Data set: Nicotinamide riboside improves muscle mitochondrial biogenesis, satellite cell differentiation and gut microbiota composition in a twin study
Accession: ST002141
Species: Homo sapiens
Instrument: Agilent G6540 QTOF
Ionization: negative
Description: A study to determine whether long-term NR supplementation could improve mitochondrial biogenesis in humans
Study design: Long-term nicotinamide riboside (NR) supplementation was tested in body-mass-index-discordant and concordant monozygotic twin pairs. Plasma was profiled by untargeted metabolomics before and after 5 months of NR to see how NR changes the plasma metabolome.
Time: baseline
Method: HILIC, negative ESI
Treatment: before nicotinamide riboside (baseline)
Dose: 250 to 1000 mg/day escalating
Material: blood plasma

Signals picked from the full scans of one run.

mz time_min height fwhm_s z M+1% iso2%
380.991 2.64 7.9e2 4 - - -
378.991 2.64 7.8e2 5 - - -
490.995 2.65 1.1e3 26 - - -
394.989 2.65 9.9e2 26 - - -
620.992 2.65 8.8e2 13 - - -
180.989 2.65 8.0e2 20 - - -
458.992 2.66 1.1e3 24 - - -
444.989 2.66 1.0e3 8 - - -
424.996 2.66 9.2e2 9 - - -
240.991 2.66 8.8e2 13 - - -
767.003 2.66 8.5e2 11 - - -
406.989 2.66 8.3e2 6 - - -
510.997 2.66 8.1e2 25 - - -
276.992 2.67 1.1e3 4 - - -
484.996 2.67 9.9e2 20 - - -
346.997 2.67 8.9e2 9 - - -
312.995 2.68 8.1e2 8 - - -
548.993 2.68 7.8e2 4 - - -
414.998 2.69 9.8e2 21 - - -
672.993 2.69 9.2e2 5 - - -
352.989 2.69 8.0e2 4 - - -
668.997 2.69 7.7e2 6 - - -
356.993 2.70 1.1e3 11 - - -
587.001 2.70 1.0e3 43 - - -
423.003 2.70 9.8e2 10 - - -
530.995 2.70 8.7e2 11 - - -
552.997 2.70 8.3e2 7 - - -
779.000 2.70 7.6e2 13 - - -
372.999 2.71 1.0e3 8 - - -
754.996 2.71 1.0e3 6 - - -
696.997 2.71 7.8e2 7 - - -
463.001 2.72 8.9e2 4 - - -
119.036 2.72 8.9e2 46 - - -
652.997 2.72 8.7e2 21 - - -
296.999 2.73 1.1e3 9 - - -
390.997 2.73 1.1e3 9 - - -
546.997 2.73 1.0e3 16 - - -
516.996 2.73 1.0e3 31 - - -
506.995 2.73 9.8e2 27 - - -
570.998 2.73 9.7e2 16 - - -
488.994 2.73 9.5e2 12 - - -
777.001 2.73 8.9e2 28 - - -
486.999 2.73 8.6e2 7 - - -
686.999 2.73 8.6e2 37 - - -
240.994 2.73 8.2e2 4 - - -
717.010 2.73 7.8e2 9 - - -
334.993 2.73 7.8e2 4 - - -
436.990 2.74 1.2e3 13 - - -
248.961 2.74 1.1e3 10 - - -
504.998 2.74 1.0e3 26 - - -
775.002 2.74 1.0e3 29 - - -
364.989 2.74 1.0e3 9 - - -
732.997 2.74 9.6e2 7 - - -
594.998 2.74 9.5e2 18 - - -
705.009 2.74 9.3e2 6 - - -
518.984 2.74 9.1e2 4 - - -
560.999 2.74 8.5e2 10 - - -
458.996 2.74 8.2e2 5 - - -
384.997 2.74 7.8e2 6 - - -
350.994 2.75 1.1e3 13 - - -
462.994 2.75 9.4e2 16 - - -
218.988 2.75 9.3e2 6 - - -
298.992 2.75 8.0e2 11 - - -
609.001 2.75 7.7e2 7 - - -
338.992 2.76 1.2e3 24 - - -
564.997 2.76 1.1e3 41 - - -
498.998 2.76 7.9e2 17 - - -
471.002 2.77 9.1e2 5 - - -
664.995 2.77 8.7e2 13 - - -
729.010 2.77 8.5e2 4 - - -
717.000 2.78 1.0e3 53 - - -
476.994 2.78 7.9e2 11 - - -
727.006 2.78 7.7e2 2 - - -
748.996 2.78 7.6e2 43 - - -
568.997 2.79 9.9e2 54 - - -
379.002 2.79 9.2e2 8 - - -
618.997 2.79 8.5e2 20 - - -
524.997 2.79 7.9e2 12 - - -
256.985 2.80 8.5e2 16 - - -
527.001 2.80 8.2e2 12 - - -
434.993 2.81 1.0e3 29 - - -
672.995 2.81 8.7e2 21 - - -
306.999 2.81 8.5e2 10 - - -
396.997 2.81 8.1e2 5 - - -
523.002 2.81 7.9e2 8 - - -
292.990 2.81 7.6e2 7 - - -
552.997 2.82 9.8e2 23 - - -
396.993 2.82 9.2e2 21 - - -
747.006 2.82 8.7e2 21 - - -
693.004 2.82 8.1e2 20 - - -
704.994 2.82 7.8e2 16 - - -
336.991 2.83 1.0e3 12 - - -
608.991 2.83 8.8e2 7 - - -
354.997 2.83 8.7e2 9 - - -
592.997 2.83 8.5e2 11 - - -
362.987 2.83 8.4e2 28 - - -
576.999 2.83 8.3e2 29 - - -
721.011 2.83 8.0e2 12 - - -
398.995 2.83 7.9e2 21 - - -
750.999 2.83 7.7e2 5 - - -
